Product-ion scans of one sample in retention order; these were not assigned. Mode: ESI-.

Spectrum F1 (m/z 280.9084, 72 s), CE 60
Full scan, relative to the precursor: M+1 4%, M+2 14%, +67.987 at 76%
[55.4232, 14%], [61.9868, 100%], [63.7108, 15%], [67.2383, 15%], [78.9574, 30%], [83.8473, 17%],
[89.1647, 16%], [92.3421, 30%], [163.8884, 17%], [168.5390, 18%], [184.5688, 19%]

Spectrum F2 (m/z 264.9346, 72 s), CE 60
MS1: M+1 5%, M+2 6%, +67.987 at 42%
[54.3166, 39%], [61.9869, 100%], [78.9573, 45%], [92.3432, 100%], [103.2458, 44%], [108.8109, 40%],
[126.7549, 43%], [131.3456, 45%], [133.3032, 46%], [230.4469, 52%]

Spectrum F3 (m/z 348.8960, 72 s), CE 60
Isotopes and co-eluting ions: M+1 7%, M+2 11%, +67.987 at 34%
[51.8040, 54%], [55.1635, 45%], [61.9869, 100%], [67.5680, 59%], [102.1814, 55%], [145.4305, 70%],
[248.1659, 60%]

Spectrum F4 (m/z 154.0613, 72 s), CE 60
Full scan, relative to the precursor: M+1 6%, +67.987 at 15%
[79.9558, 100%], [81.0443, 28%], [93.0444, 90%], [146.8725, 15%]

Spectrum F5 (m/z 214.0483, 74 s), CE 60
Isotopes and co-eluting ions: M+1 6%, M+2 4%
[59.0123, 1%], [61.9870, 2%], [78.9576, 100%], [144.0079, 5%], [200.7761, 1%]

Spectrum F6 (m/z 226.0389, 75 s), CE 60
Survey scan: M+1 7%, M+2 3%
[52.8308, 1%], [52.9062, 1%], [53.0936, 1%], [57.8732, 1%], [64.5799, 1%], [66.6161, 1%],
[69.7045, 1%], [79.9559, 12%], [80.9637, 100%], [92.3432, 2%], [105.5439, 1%]

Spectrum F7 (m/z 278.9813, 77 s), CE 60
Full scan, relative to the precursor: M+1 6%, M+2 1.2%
[62.9553, 44%], [72.0314, 53%], [78.9577, 100%], [207.2548, 52%]

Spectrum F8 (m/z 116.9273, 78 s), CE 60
[99.9244, 100%], [100.9245, 9%], [116.9272, 12%]

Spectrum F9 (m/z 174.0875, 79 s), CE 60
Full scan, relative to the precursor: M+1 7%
[59.3602, 5%], [62.7357, 5%], [68.3859, 5%], [72.3344, 5%], [84.8001, 5%], [85.2605, 5%],
[87.0078, 5%], [90.3500, 6%], [99.9247, 6%], [129.7899, 5%], [131.0815, 100%], [134.4120, 5%],
[151.4324, 5%]

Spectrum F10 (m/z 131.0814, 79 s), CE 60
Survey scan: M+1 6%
[60.6368, 22%], [71.0122, 32%], [72.0076, 24%], [72.2807, 25%], [88.0389, 100%], [124.6274, 21%],
[127.3682, 22%]

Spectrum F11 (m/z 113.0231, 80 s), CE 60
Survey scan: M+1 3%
[55.0173, 100%], [57.0331, 25%], [70.2062, 16%], [85.0281, 35%], [92.3436, 43%]

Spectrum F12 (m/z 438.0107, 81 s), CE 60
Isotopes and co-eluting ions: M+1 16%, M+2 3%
[50.9292, 13%], [51.0636, 12%], [61.0584, 15%], [70.9496, 14%], [72.0168, 15%], [74.0359, 15%],
[78.9575, 100%], [79.9556, 21%], [94.9796, 22%], [121.8779, 15%], [165.1518, 23%], [232.2945, 18%],
[295.0774, 16%]

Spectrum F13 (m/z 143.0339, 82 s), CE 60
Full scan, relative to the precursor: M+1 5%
[62.4962, 7%], [62.6145, 8%], [78.8579, 7%], [79.9559, 100%], [87.0081, 8%], [92.3428, 29%],
[106.2491, 9%], [113.6753, 8%]

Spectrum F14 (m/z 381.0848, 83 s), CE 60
[80.9636, 81%], [87.9238, 84%], [113.8482, 85%], [123.9451, 61%], [125.8714, 92%], [148.9096, 100%],
[258.7922, 77%]

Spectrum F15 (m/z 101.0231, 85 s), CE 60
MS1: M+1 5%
[55.0174, 23%], [66.8691, 20%], [67.5304, 19%], [69.8372, 20%], [92.3434, 100%], [96.0960, 23%]

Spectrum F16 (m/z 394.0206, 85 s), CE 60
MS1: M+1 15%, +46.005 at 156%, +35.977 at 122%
[58.2760, 15%], [63.7957, 14%], [78.9574, 100%], [92.3427, 78%], [188.3443, 16%]

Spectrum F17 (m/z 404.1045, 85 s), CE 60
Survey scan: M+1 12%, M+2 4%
[61.9869, 100%]

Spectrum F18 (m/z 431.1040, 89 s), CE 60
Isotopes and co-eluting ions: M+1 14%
[60.9915, 86%], [88.9866, 57%], [122.8926, 100%], [148.9083, 20%], [195.0806, 15%]

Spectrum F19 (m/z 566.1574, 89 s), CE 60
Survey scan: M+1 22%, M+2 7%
[61.9869, 100%], [92.3404, 2%]

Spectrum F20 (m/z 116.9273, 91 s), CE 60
[99.9244, 100%], [100.9245, 9%], [116.9272, 17%]

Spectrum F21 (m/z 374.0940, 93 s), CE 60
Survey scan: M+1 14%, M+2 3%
[52.0596, 1%], [53.9142, 1%], [61.9869, 100%], [88.9477, 1%], [89.1026, 1%], [140.0646, 2%],
[211.0345, 2%], [267.2820, 1%]

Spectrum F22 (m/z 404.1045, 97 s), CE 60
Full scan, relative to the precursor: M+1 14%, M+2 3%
[61.9869, 100%], [92.3409, 2%]

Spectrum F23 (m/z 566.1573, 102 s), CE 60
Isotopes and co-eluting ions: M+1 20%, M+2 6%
[56.0753, 2%], [58.0042, 3%], [61.9870, 100%], [71.0368, 3%], [141.0282, 3%], [162.8606, 3%],
[277.9197, 3%], [316.3568, 3%], [432.0149, 3%], [436.0453, 4%], [468.5583, 4%], [520.9397, 3%]

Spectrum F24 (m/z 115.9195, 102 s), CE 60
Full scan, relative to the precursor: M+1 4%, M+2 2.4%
[88.0212, 1%], [99.9244, 100%], [107.1855, 1%]

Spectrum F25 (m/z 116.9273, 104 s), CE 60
[99.9244, 100%], [100.9245, 9%], [116.9272, 16%]

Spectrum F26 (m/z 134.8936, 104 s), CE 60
[56.1555, 39%], [59.3380, 41%], [61.2268, 41%], [65.8526, 50%], [69.6802, 44%], [69.7005, 48%],
[71.6053, 49%], [77.2486, 42%], [78.8594, 44%], [92.3295, 45%], [92.3419, 100%], [95.1697, 44%],
[119.7436, 48%]

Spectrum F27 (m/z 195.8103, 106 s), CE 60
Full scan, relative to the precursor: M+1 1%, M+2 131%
[61.9869, 19%], [78.9577, 1%], [96.9584, 1%], [103.9188, 100%], [104.9193, 2%], [152.8942, 1%]

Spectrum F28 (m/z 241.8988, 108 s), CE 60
[61.9869, 19%], [103.9188, 100%], [104.9193, 2%]

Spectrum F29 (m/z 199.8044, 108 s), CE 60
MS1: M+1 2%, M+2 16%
[50.6081, 15%], [61.9867, 100%], [63.7845, 18%], [92.3441, 20%], [99.9246, 24%], [114.9499, 45%],
[121.7770, 22%], [143.5211, 18%], [179.5509, 20%], [196.6944, 19%]

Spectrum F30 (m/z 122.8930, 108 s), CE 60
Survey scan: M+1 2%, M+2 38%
[50.0553, 18%], [63.8226, 19%], [87.9238, 100%], [95.8564, 21%], [110.5539, 21%]

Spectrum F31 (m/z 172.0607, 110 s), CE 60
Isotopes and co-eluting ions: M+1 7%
[50.7025, 15%], [50.8486, 15%], [51.3046, 16%], [72.6691, 18%], [86.6604, 17%], [99.9244, 100%],
[102.8848, 20%], [131.7108, 19%], [145.3932, 18%]

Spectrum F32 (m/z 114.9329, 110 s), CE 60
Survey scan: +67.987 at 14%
[94.0215, 14%], [97.9298, 77%], [99.9245, 100%], [114.9329, 17%]

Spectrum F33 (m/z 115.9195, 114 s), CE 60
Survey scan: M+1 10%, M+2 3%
[97.9300, 2%], [99.9245, 100%], [115.9194, 2%]

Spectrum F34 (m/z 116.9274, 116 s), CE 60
[99.9245, 100%], [100.9246, 9%], [116.9272, 17%]

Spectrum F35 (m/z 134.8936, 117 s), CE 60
[57.5382, 67%], [61.8661, 58%], [65.4044, 70%], [92.3440, 100%], [104.1019, 69%], [129.2502, 74%]

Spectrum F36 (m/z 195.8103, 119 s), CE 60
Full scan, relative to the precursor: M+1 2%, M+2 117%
[61.9869, 20%], [96.9585, 1%], [103.9188, 100%], [104.9193, 2%]

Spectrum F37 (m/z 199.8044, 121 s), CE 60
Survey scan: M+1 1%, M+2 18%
[51.2572, 15%], [53.2119, 14%], [56.3038, 18%], [59.9895, 16%], [61.9868, 98%], [63.1620, 14%],
[85.2076, 16%], [92.3416, 23%], [94.5729, 16%], [96.8038, 17%], [105.4195, 16%], [114.9502, 100%]

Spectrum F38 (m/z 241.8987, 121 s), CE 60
[61.9869, 21%], [103.9189, 100%], [104.9193, 2%]

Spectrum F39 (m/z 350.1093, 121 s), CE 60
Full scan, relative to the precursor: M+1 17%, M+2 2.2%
[51.0240, 68%], [52.5568, 62%], [64.1513, 65%], [65.1378, 74%], [78.1548, 72%], [84.5867, 72%],
[87.9236, 92%], [89.6613, 84%], [96.3338, 71%], [99.9246, 100%], [117.2346, 93%], [151.3334, 74%],
[154.5309, 76%], [197.3783, 88%]

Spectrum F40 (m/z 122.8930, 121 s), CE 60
[51.1133, 19%], [57.3717, 19%], [66.2470, 18%], [74.4958, 21%], [87.9239, 100%], [96.6836, 20%],
[104.2674, 23%], [105.0941, 22%]

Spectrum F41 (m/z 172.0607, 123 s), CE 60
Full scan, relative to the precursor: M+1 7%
[53.6927, 8%], [63.7705, 8%], [92.3406, 13%], [99.3380, 9%], [99.9243, 100%], [101.7844, 10%],
[109.5720, 10%], [140.5596, 9%]

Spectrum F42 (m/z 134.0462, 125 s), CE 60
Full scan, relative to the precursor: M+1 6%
[65.0131, 19%], [68.0239, 8%], [92.0240, 42%], [93.0273, 2%], [107.0350, 100%], [108.0383, 3%],
[122.9515, 1%], [134.0460, 53%]

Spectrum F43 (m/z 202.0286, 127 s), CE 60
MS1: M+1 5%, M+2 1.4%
[51.6919, 3%], [53.1072, 3%], [56.1493, 4%], [56.7893, 3%], [63.4027, 3%], [63.7242, 3%],
[79.9560, 100%], [80.9636, 20%], [88.7365, 4%], [138.5167, 4%], [141.9507, 4%], [143.8101, 5%]

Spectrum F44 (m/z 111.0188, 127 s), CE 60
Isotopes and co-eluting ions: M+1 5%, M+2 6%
[60.0319, 17%], [62.2188, 16%], [92.3401, 44%], [92.3457, 47%], [111.0185, 100%]

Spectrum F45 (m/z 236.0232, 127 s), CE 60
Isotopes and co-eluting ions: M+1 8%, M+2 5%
[69.9857, 16%], [79.9559, 100%], [80.9636, 92%], [87.9240, 18%], [227.9081, 15%]

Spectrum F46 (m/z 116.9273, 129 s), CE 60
[92.3432, 3%], [99.9244, 100%], [100.9246, 10%], [116.9272, 16%]

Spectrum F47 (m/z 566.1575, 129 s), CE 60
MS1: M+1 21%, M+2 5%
[61.9870, 100%], [153.1125, 6%], [175.9606, 7%], [437.0603, 8%]

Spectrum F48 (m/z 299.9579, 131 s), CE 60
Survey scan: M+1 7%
[50.9441, 91%], [53.9227, 90%], [54.7582, 80%], [58.4769, 96%], [63.5764, 96%], [67.1683, 93%],
[214.9765, 100%]

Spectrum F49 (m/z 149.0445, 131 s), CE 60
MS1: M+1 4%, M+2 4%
[53.9849, 9%], [61.9868, 9%], [66.0081, 22%], [73.9629, 10%], [75.0073, 17%], [75.0206, 9%],
[80.8966, 10%], [103.9187, 100%], [141.8723, 10%]

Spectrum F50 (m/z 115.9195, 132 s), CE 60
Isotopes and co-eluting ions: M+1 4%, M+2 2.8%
[57.9602, 1%], [97.9299, 2%], [99.9244, 100%], [115.9196, 1%]

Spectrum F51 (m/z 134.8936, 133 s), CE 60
[92.0239, 34%], [107.0349, 100%]

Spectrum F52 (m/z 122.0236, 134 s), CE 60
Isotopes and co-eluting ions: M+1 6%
[52.0791, 65%], [54.8682, 69%], [55.3945, 67%], [66.7567, 69%], [88.0706, 81%], [90.1327, 83%],
[92.3418, 100%]

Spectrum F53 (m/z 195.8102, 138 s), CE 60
[61.9869, 20%], [103.9188, 100%], [104.9194, 2%]

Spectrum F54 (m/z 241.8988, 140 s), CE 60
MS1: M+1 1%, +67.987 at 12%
[61.9869, 21%], [103.9188, 100%], [104.9193, 1%]

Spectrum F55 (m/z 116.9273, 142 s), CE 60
[99.9244, 100%], [100.9245, 9%], [116.9273, 12%]

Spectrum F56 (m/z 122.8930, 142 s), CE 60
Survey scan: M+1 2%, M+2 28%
[53.8103, 18%], [60.2717, 24%], [61.7567, 23%], [62.1509, 20%], [65.1276, 18%], [79.8774, 21%],
[87.9238, 100%], [92.3422, 21%], [115.5580, 22%]

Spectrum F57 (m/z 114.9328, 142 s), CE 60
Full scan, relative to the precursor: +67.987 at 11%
[72.0038, 7%], [90.0721, 8%], [97.9300, 100%], [99.9245, 80%], [114.9325, 14%]

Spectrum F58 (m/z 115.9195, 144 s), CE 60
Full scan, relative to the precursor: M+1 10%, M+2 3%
[97.9300, 2%], [99.9244, 100%], [115.9193, 2%]

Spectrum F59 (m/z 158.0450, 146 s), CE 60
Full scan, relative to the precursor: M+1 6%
[55.0708, 4%], [81.0204, 5%], [82.0284, 68%], [96.0441, 100%], [109.8997, 4%], [110.0232, 6%],
[127.9796, 4%], [128.0343, 20%]

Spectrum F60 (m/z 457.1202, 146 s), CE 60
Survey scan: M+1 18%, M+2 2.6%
[57.0330, 6%], [59.0123, 27%], [71.0123, 10%], [75.0073, 100%], [81.0617, 4%], [90.1030, 4%],
[166.1731, 5%], [174.1957, 4%], [195.0417, 5%], [227.2304, 5%], [245.9770, 5%], [272.1981, 4%]

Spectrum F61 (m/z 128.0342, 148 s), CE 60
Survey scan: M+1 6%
[69.1946, 98%], [108.9789, 100%]

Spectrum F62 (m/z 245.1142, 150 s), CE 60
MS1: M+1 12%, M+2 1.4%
[58.0284, 27%], [79.9559, 100%], [80.9636, 83%], [139.1541, 15%], [195.1936, 16%], [217.7592, 16%]

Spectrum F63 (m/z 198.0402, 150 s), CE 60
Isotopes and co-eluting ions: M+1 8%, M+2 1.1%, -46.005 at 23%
[61.9868, 41%], [65.0017, 100%], [94.0285, 62%], [114.9500, 17%], [124.0391, 26%]

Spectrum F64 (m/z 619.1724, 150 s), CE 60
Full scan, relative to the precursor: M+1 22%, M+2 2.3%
[60.0205, 16%], [75.0072, 100%], [76.9417, 17%], [176.8724, 20%]

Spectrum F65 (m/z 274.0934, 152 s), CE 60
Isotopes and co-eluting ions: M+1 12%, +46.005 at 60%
[79.9559, 84%], [80.9637, 100%], [84.0444, 5%], [102.0984, 5%], [107.9959, 6%], [134.8493, 6%],
[169.8651, 6%], [182.9220, 5%]

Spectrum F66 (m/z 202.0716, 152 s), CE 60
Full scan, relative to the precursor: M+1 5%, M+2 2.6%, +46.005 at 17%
[58.0283, 100%], [61.9868, 21%], [79.9559, 94%], [98.0967, 23%], [99.9243, 25%], [145.1613, 21%]

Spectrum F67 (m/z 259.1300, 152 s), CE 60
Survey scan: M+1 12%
[50.7912, 44%], [50.9865, 40%], [58.5468, 47%], [58.7387, 40%], [66.5521, 57%], [75.5716, 50%],
[79.9561, 100%], [92.3402, 60%], [92.7870, 65%], [138.6523, 50%]

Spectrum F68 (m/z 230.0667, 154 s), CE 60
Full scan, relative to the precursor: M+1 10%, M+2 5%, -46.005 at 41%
[59.0123, 33%], [79.9558, 100%], [80.9637, 21%], [82.0284, 19%], [84.0443, 20%], [96.9946, 22%],
[151.0370, 17%], [227.8949, 17%]

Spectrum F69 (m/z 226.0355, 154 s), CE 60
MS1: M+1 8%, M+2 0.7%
[50.9696, 8%], [79.9556, 13%], [96.9581, 12%], [107.0364, 16%], [108.0440, 100%], [120.0442, 41%],
[141.9623, 9%], [142.8855, 10%]

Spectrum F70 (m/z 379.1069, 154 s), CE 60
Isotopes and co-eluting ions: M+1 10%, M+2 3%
[61.9868, 21%], [67.9393, 9%], [76.9690, 12%], [79.9558, 100%], [80.9633, 12%], [319.0003, 11%],
[358.9342, 10%]

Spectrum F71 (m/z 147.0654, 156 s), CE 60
[58.9574, 36%], [59.0123, 8%], [61.9870, 55%], [71.0486, 8%], [73.0633, 5%], [87.9239, 100%],
[103.9189, 13%], [122.8790, 6%], [123.9453, 9%]

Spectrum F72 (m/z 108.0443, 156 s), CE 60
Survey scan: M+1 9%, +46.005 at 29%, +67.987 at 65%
[50.8197, 61%], [51.6249, 59%], [63.1184, 65%], [71.4930, 84%], [78.1536, 64%], [79.8156, 57%],
[89.2932, 66%], [92.3454, 100%]

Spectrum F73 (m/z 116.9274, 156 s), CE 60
[73.0281, 19%], [99.0072, 1%], [99.9245, 100%], [100.9246, 8%], [116.9272, 31%]

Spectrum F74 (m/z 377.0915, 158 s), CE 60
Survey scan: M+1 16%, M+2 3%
[61.9868, 4%], [79.9560, 18%], [80.9638, 100%], [147.9609, 3%], [168.9280, 2%]

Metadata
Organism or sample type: Rattus norvegicus
Instrument: Thermo Q Exactive Orbitrap
Preparation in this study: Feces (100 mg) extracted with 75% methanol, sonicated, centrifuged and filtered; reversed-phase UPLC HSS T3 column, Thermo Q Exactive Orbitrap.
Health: healthy control
Treatment: normal saline (control)
Material: feces
Sample: chromatography: Reversed phase; ACQUITY UPLC HSS T3 (100 x 2.1mm, 1.8um); sample source: normal saline
Project: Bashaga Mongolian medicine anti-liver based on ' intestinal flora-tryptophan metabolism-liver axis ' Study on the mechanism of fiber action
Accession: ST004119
